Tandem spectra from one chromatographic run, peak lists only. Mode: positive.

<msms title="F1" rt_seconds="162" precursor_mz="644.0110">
<moz>602.0217 644.0063 582.0133 213.1226 562.0167 357.1164 617.9564 518.0013 332.9375 637.9770 369.0013 275.1106 373.9666 603.0248 541.9980 366.0410 279.1210 416.1356 619.9514 303.0197 341.1606 262.1089 381.0315 637.9120 271.0665 287.0406 126.9979 227.9600 199.1062 284.0722 460.9993 278.1096 277.1796 195.1254 485.1985 377.2093</moz>
<rel_int>999 670 151 148 109 107 85 80 78 78 75 73 71 71 70 67 66 64 63 62 61 60 60 60 59 59 57 57 56 56 56 55 54 53 53 52</rel_int>
</msms>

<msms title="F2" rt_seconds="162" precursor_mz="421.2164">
<moz>262.1280 144.1010 220.0957 244.1169 133.0504 263.1366 178.0478 116.0720 403.1779 221.0895 248.0605 213.1245 260.1065 97.0992 130.0453 145.1084 259.1403 181.0710 241.1281 120.0841 140.0665 376.2138 217.1326 277.1400 173.0726 183.1088 201.1236 367.2031 260.0606 263.1672 340.0721 265.1303 120.0456 258.1254 271.0449 339.2085</moz>
<rel_int>999 710 339 196 186 184 116 106 104 86 74 70 70 68 67 65 64 63 63 61 60 59 57 57 57 54 54 52 51 51 51 50 48 48 48 48</rel_int>
</msms>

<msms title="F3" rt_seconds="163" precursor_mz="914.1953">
<moz>293.1729 294.1752 291.1553 295.1878 644.0189</moz>
<rel_int>999 181 155 86 82</rel_int>
</msms>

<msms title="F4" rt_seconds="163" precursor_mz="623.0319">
<moz>540.0069 623.0325 477.9898 558.0186 393.9703 475.9942 455.9887 413.9776 415.9732 331.9542 541.0098 351.9605 289.9432 457.9844 353.9570 291.9394 478.9891 329.9578 290.9276</moz>
<rel_int>999 871 383 307 223 212 206 143 135 113 106 94 69 66 45 43 43 42 42</rel_int>
</msms>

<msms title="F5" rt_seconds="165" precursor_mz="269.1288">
<moz>236.0953 251.1174 210.0898 223.1231 194.0946 196.1009 269.1281 208.0978 192.0817 182.0968 238.0865 237.0995 130.0682 168.0802 167.0778 235.0901 252.1206 209.1049 193.0769 221.0737 183.0958 224.1191 181.0876 207.0889 223.0816 155.0636 195.0980 250.1132 225.1371 222.0883 225.1109 159.1208 208.0719 239.0949 154.0647 209.0793</moz>
<rel_int>999 554 427 388 385 379 347 311 283 280 268 260 209 208 207 201 175 169 168 157 137 120 115 108 104 100 96 94 91 83 83 81 78 78 75 73</rel_int>
</msms>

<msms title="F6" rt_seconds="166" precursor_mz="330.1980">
<moz>284.0914 237.1365 285.0912 261.1365 213.1257 121.0649 166.0600 279.1390 116.0734 233.1422 220.1084 110.0729 266.0812 173.1225 187.1445 123.1178 190.0500 199.1569 107.0492 174.0760 186.1114 234.1432 171.1437 291.1529 123.0750</moz>
<rel_int>999 260 210 145 140 123 122 121 120 92 83 76 73 71 68 65 63 62 50 48 47 44 42 42 41</rel_int>
</msms>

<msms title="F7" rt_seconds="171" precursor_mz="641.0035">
<moz>602.0236 213.1256 540.0147 603.0432 518.0125 582.0182 295.1587 423.1001 164.0179 252.0815 399.0652 98.0596 538.2234 559.7392 294.1703 313.1038 375.1170 382.1673 232.0542 496.1031 111.0448 263.1597 462.1673 311.0977 367.0036 174.1372 305.0070 213.0919</moz>
<rel_int>999 293 157 114 99 94 81 79 76 75 70 68 66 66 64 63 63 63 62 62 60 60 59 58 58 57 57 54</rel_int>
</msms>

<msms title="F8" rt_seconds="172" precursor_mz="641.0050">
<moz>602.0190 641.0048 213.1233 144.1047 520.0034 215.1318 582.0232 553.1324 274.1414 253.1933 585.5494 327.1745 327.2356 399.2369 264.0963 302.1912 471.1132 282.0792 403.0476 267.9498 638.2964 291.1771 540.0010 319.1216 499.1091 133.0531 223.1040 538.0108 218.1005 251.0767 268.1293 313.2404 518.0037 189.0283 444.1046 434.1162</moz>
<rel_int>999 194 158 118 103 96 96 82 78 72 71 69 69 69 68 68 64 62 62 61 61 60 60 59 58 57 56 56 54 54 54 54 54 53 53 52</rel_int>
</msms>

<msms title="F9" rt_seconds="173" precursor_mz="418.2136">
<moz>258.0876 262.1285 213.1235 279.1443 248.1159 259.0929 202.1059 261.1296 233.1499 110.0727 413.1699 376.1977 262.0884 187.1051 220.1091 178.0561 377.2053 123.1162 414.1420 159.0751 385.1751 158.1192 415.1718 249.1222 166.0627 144.1014 295.1426 286.0727 116.0723 260.0859 250.1155 318.0545 161.0569</moz>
<rel_int>999 295 269 213 191 188 152 121 114 101 98 83 80 78 77 70 70 62 56 55 53 50 49 48 48 47 46 44 43 43 42 42 42</rel_int>
</msms>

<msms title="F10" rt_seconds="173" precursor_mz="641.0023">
<moz>602.0226 603.0269 213.1201 540.0161 310.1754 639.3127 601.9644 519.9837 582.0200 557.9543 641.0011 192.0689 313.1518 609.0457 373.9814 405.1161 383.1451 394.2067 548.2300 603.0720 216.0611 272.1518 312.0523 582.2990 285.1165 599.3947 186.0777 594.2664 312.1484 254.1403 529.2421 583.0212 422.0683 478.0093 311.0479 358.0758</moz>
<rel_int>999 299 233 228 213 164 137 133 133 101 99 97 95 94 92 92 89 88 86 85 82 82 82 82 80 80 79 77 76 75 75 75 73 73 72 72</rel_int>
</msms>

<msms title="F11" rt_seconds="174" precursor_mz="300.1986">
<moz>202.1077 102.0921 216.1229 123.1185 145.0491 159.0674 203.1077 193.1428 233.0684 143.1162 217.1284 128.1074 239.0910 184.1664 109.0990 211.1866 126.0903 135.1217 124.1233 132.1071 245.1445 257.2537 197.1005 169.0957 283.1788 253.1244 284.1878 156.0180 171.1161 298.3444 104.0977 267.1115 203.0634 248.0503 298.2086 300.2000</moz>
<rel_int>999 914 597 338 245 169 136 125 88 84 84 77 72 72 68 62 61 60 60 59 57 57 56 54 51 50 50 49 47 47 46 46 45 45 45 43</rel_int>
</msms>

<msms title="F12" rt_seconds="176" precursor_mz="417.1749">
<moz>258.0875 259.0917 234.1116 178.0522 220.1027 166.0486 413.1577 235.1135 125.0925 110.0732 304.0976 260.1081 221.0774 286.0795 279.1403</moz>
<rel_int>999 189 182 78 74 71 67 64 54 53 51 48 47 41 40</rel_int>
</msms>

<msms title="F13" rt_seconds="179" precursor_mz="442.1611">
<moz>166.0509 186.0931 204.0672 213.1246 232.0617 167.0554 187.0959 205.0739 335.1545 379.1275 309.0633 116.0724 351.1227</moz>
<rel_int>999 484 250 227 135 108 91 59 47 45 44 41 41</rel_int>
</msms>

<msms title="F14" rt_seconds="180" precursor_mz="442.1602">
<moz>166.0509 186.0908 204.0663 167.0546 187.0936 205.0686 213.1241 232.0589 178.0510 249.0842</moz>
<rel_int>999 709 386 170 122 72 59 53 46 45</rel_int>
</msms>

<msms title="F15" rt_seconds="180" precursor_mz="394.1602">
<moz>218.0447 192.0649 235.0710 166.0874 166.0517 331.1261 263.0671 110.0260 193.0637 178.0512 232.0972 219.0420 211.1112 195.0516 303.1370 192.1071 204.0273 159.1242 95.0854 194.0632 262.1366 331.1666</moz>
<rel_int>999 680 319 281 246 234 205 114 111 108 106 73 62 54 52 46 46 46 45 42 42 42</rel_int>
</msms>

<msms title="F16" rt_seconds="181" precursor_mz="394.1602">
<moz>218.0450 192.0656 166.0504 235.0715 166.0881 193.0639 263.0655 331.1300 178.0542 219.0523 110.0258 120.0846 212.1020 231.1141 138.0922 236.0780 218.0053 180.0987 176.0385 261.1261</moz>
<rel_int>999 515 331 262 186 175 170 122 86 74 71 63 54 52 50 46 45 44 42 40</rel_int>
</msms>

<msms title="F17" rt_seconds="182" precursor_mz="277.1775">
<moz>236.0561 277.1771 144.0458 191.0828 167.0284 202.1094 205.0524 247.0504 109.0666 219.0579 203.0844 117.0637</moz>
<rel_int>999 231 175 97 64 62 56 55 54 46 43 41</rel_int>
</msms>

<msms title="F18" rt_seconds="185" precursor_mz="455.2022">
<moz>178.0865 296.1119 132.0811 278.1038 179.0898 297.1169 279.1061 120.0768 133.0835 119.0372 130.0700 105.0713</moz>
<rel_int>999 794 533 222 209 165 96 64 58 54 44 41</rel_int>
</msms>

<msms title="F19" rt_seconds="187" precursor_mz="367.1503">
<moz>208.0599 190.0481 218.0419 234.1168 178.0468 209.0621 207.1157 151.0392 337.2022 143.0812 144.1046 120.0844 213.1608 295.1789</moz>
<rel_int>999 196 158 115 94 68 62 58 51 47 47 43 42 42</rel_int>
</msms>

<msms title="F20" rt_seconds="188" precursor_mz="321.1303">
<moz>321.1296 261.1487 259.1290 158.1184 225.1027 260.1327 132.0874 159.0815 303.1191 159.1171 123.1216 220.0855 172.1357 287.0667 285.8905 115.9770 146.1185 262.0410 183.1555 269.0400 133.0761 152.0703 189.0532 190.0482 113.0995 123.0434 139.0778 145.0470 128.0677 161.0983 222.0669 187.0932 311.1254 173.0562 103.0544 160.0913</moz>
<rel_int>999 138 134 130 107 98 95 95 87 73 72 69 68 65 64 64 64 62 61 61 59 59 59 59 58 58 58 58 57 56 56 55 55 54 53 52</rel_int>
</msms>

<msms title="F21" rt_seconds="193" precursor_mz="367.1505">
<moz>234.1123 178.0489 192.0639 179.0545 235.1140 166.0519</moz>
<rel_int>999 792 295 157 112 46</rel_int>
</msms>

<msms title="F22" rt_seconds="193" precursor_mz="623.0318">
<moz>540.0062 623.0316 477.9892 558.0164 393.9706 475.9923 455.9872 413.9758 415.9718 541.0082 331.9539 351.9602 289.9435 457.9829 373.9651 478.9864 395.9660 353.9566 291.9385 559.0228</moz>
<rel_int>999 949 395 346 235 230 200 154 140 116 113 83 73 66 54 47 46 45 44 42</rel_int>
</msms>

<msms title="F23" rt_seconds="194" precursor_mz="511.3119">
<moz>213.1231 158.1180 214.1272 217.1024 271.2048 365.1087 421.1227 144.0424 159.0853 159.1223 222.0444 340.1111 268.1283 102.0549 237.1327 392.1303 189.0540 251.1341 388.4749 218.0243 253.0826 399.0376 508.2814 115.0407 116.0693 215.1444 339.1332 371.1293 410.1168 203.1399 429.2669 222.0779 202.0589 372.1568 176.0318 245.1103</moz>
<rel_int>999 833 198 87 87 87 80 75 75 74 74 71 69 68 67 66 65 64 64 63 63 63 63 62 62 62 62 60 60 59 59 58 57 57 56 56</rel_int>
</msms>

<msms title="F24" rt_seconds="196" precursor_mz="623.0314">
<moz>623.0328 540.0067 477.9894 558.0180 393.9709 475.9952 455.9874 413.9768 415.9728 331.9539 541.0095 351.9595 457.9824 289.9452 353.9553 395.9670 478.9893 291.9396 333.9500</moz>
<rel_int>999 980 370 318 239 227 201 134 119 105 105 82 66 53 44 42 42 41 40</rel_int>
</msms>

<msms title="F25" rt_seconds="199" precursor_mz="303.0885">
<moz>250.1133 235.0870 249.1008 270.0564 272.0508 230.0631 164.0285 251.1147 222.1152 244.0570 217.0606 287.0741 255.0359 226.0430 207.0911 193.0883 303.0913 285.0807 257.0855 140.0748 269.0449 223.1246 181.0840 227.0363 209.0697 216.0430 245.0617 232.0535 252.1185 259.0898 194.0932 228.0604 257.0443 192.0791 221.1034 236.0903</moz>
<rel_int>999 591 565 563 471 318 299 293 253 237 217 209 204 203 186 179 174 173 160 156 154 144 138 135 129 125 124 122 122 119 118 114 113 112 112 111</rel_int>
</msms>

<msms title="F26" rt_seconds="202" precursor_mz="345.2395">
<moz>114.1293 175.1189 233.1640 120.0823 288.2034 115.1327 185.1053 261.1632 271.1771 234.1704</moz>
<rel_int>999 249 249 164 136 93 83 55 55 54</rel_int>
</msms>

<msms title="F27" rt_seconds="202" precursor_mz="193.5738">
<moz>182.0645 135.0416 107.0505 153.0263 145.0352 154.0403 97.9956 176.0589 163.0376 105.0732 147.1205 109.0317 165.0578 191.0659 134.9705 173.0640 136.0728 148.0051</moz>
<rel_int>999 704 658 414 384 380 376 307 295 290 282 269 260 252 248 248 243 230</rel_int>
</msms>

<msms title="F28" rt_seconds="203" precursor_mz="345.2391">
<moz>114.1289 233.1643 120.0827 175.1210 185.1047 261.1592 115.1319 271.1784 288.2045</moz>
<rel_int>999 259 163 131 102 80 79 70 68</rel_int>
</msms>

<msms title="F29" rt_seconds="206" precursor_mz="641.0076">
<moz>602.0254 603.0280 277.1846 213.1282 385.2393 518.0054 604.0314 310.2043 385.1634 372.1066 389.1886 211.1309 151.0757 354.2108 286.2122 140.0763 637.9769 545.0063 169.1358 310.1796 601.9474 146.0673 389.1079 583.3140 314.1345 391.1733 106.0860 164.0430 177.0879 302.1890 394.1428 483.1645 235.0392 582.0294 420.6804 269.0565</moz>
<rel_int>999 247 175 144 90 86 82 76 75 73 73 71 69 68 68 66 64 61 60 60 60 60 60 59 58 58 57 57 57 56 56 56 55 55 54 53</rel_int>
</msms>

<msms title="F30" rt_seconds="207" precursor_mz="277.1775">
<moz>277.1770 178.0531 166.0508 161.0663 120.0848 123.1188 107.0870 234.1134 190.0654 206.0462 167.0385 202.1042 188.0081 191.0906 149.1003 179.0564 173.0940 237.0305 147.0467 239.0586 124.1219 171.1142 184.9839 201.1646 240.1664 109.0952</moz>
<rel_int>999 193 129 121 110 100 93 90 89 76 75 75 70 70 64 64 62 62 61 60 57 56 55 55 55 53</rel_int>
</msms>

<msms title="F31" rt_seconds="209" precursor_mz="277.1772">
<moz>277.1769 178.0500 234.1145 166.0504 192.0664 164.0354 107.0528 145.0996 148.0393 159.1199 203.9412</moz>
<rel_int>999 604 354 321 44 33 31 29 26 25 24</rel_int>
</msms>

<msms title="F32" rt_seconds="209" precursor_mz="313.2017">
<moz>146.1180 100.1139 309.1264 178.1607 213.0667 254.1220 161.1393 311.1797 160.1095 226.0838 172.0398 176.1420 191.1083 291.1139 226.1196 228.1429 96.0865 266.0789 198.1048 187.1360 163.1132 186.1278 190.0523 239.1464 200.1436 290.1562 309.1676 310.1281 267.1242 147.1182 272.1286 208.0696 293.1371 185.0699 188.1401 310.0966</moz>
<rel_int>999 607 227 207 141 125 101 96 88 86 81 78 78 73 69 69 66 66 62 61 60 60 60 58 55 55 55 55 54 53 52 51 51 51 50 50</rel_int>
</msms>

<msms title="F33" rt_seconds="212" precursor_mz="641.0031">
<moz>602.0237 641.0026 603.0336 518.0045 540.0040 231.1209 582.0026 233.1557 582.2752 277.0876 387.2147 215.1042 397.1199 285.2000 477.9995 218.1292 433.1318 336.1623 622.0309 368.1972 638.3359 130.0829 276.1889 219.1003 315.0847 143.1236 213.1336 312.1588 382.2449 384.1811 386.1916 290.1382 450.1826 623.0410 389.1937 551.2940</moz>
<rel_int>999 302 290 161 125 107 107 101 89 87 84 83 83 82 80 79 79 76 76 74 74 73 73 72 72 71 71 71 71 71 71 70 70 70 68 68</rel_int>
</msms>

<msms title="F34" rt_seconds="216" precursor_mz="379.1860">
<moz>220.0972 234.1121 178.0516 166.0519 221.1008 235.1170 220.0666</moz>
<rel_int>999 647 299 160 93 72 58</rel_int>
</msms>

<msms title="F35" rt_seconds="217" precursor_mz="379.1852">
<moz>220.0980 178.0503 234.1109 166.0509 221.0997 220.0631 222.0776 204.0669 232.0582</moz>
<rel_int>999 225 220 101 87 70 67 55 50</rel_int>
</msms>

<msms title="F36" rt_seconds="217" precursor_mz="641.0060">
<moz>439.1649 275.0807 440.1666 602.0256 213.1243 257.0757 441.1644 641.0032 276.0852 239.0546</moz>
<rel_int>999 317 258 130 120 87 65 63 59 42</rel_int>
</msms>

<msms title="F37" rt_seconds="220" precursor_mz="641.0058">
<moz>602.0258 213.1226 300.0764 539.9931 603.0175 342.1829 289.1181 639.2706 278.1107 262.1189 125.9937 389.1781 640.9996 457.0116 165.0784 295.1303 246.9842 362.0356 483.1758 131.0853 425.3001 426.1540 161.0505 581.9952 329.2185 331.1490 574.1152 582.0338 107.0550 456.2168 317.1132 396.9487 413.1610 329.0676 417.1446 307.9057</moz>
<rel_int>999 245 133 112 107 105 102 102 90 86 80 79 78 75 74 74 72 70 70 69 69 69 68 68 67 66 66 66 65 65 62 61 61 60 60 59</rel_int>
</msms>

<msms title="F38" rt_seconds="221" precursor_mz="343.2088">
<moz>343.2079 325.1956 145.0501 261.1012 169.1029 225.0893 307.1821 305.0580 143.0325 228.0867 117.0009 289.1784 135.0780 171.0720 236.1072 275.0674 145.0984 237.1413 201.1273 207.0723 280.1473 287.1584 281.0287 146.0550 230.1537 115.1333 209.8539 129.0563 130.1251 172.0441 183.0605 196.1008 232.1307 241.0615 175.1499 270.1772</moz>
<rel_int>999 169 78 56 48 48 44 42 41 41 40 39 39 38 37 34 34 33 33 33 32 32 31 31 31 30 30 30 30 30 30 30 30 30 29 29</rel_int>
</msms>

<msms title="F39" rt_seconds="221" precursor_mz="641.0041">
<moz>602.0218 213.1225 641.0034 603.0307 389.1973 268.0952 385.1670 214.1050 608.3506 582.0192 141.0618 449.2056 387.1808 389.1760 638.2833 396.1136 467.1504 276.1304 275.1529 133.1019 439.2463 639.2732 370.7155 429.1412 236.1327 390.1903 416.1548 473.1366 540.0059 269.9396 277.1545 376.1451 359.1697 500.1048 151.0438 617.9721</moz>
<rel_int>999 203 200 179 137 121 109 97 93 88 84 80 77 76 76 74 70 69 66 66 65 64 63 63 62 62 62 62 62 61 61 61 60 58 57 57</rel_int>
</msms>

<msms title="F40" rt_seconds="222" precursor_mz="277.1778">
<moz>277.1775 178.0501 108.0467 216.1200 98.0733 191.0812 97.0683 135.0832 164.0301 123.1179 119.0729 193.0154 133.0976 151.1143 145.0530 233.1273 275.1640 183.9852 229.0840 261.0354 143.0831 111.0428 202.1655 214.1631 220.0982 183.1063 233.1521 130.0466 165.0301 258.0215 159.1151 161.0984</moz>
<rel_int>999 159 153 120 100 99 97 97 89 83 80 75 71 70 69 68 67 65 64 62 61 60 60 60 60 59 59 57 55 55 54 53</rel_int>
</msms>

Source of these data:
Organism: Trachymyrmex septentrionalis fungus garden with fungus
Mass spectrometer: maXis
Extract: dichloromethane-methanol 2:1
Method: C18 reverse phase, ESI positive, maXis Q-TOF
Strain: JKS1884
Material: fungus garden
Study: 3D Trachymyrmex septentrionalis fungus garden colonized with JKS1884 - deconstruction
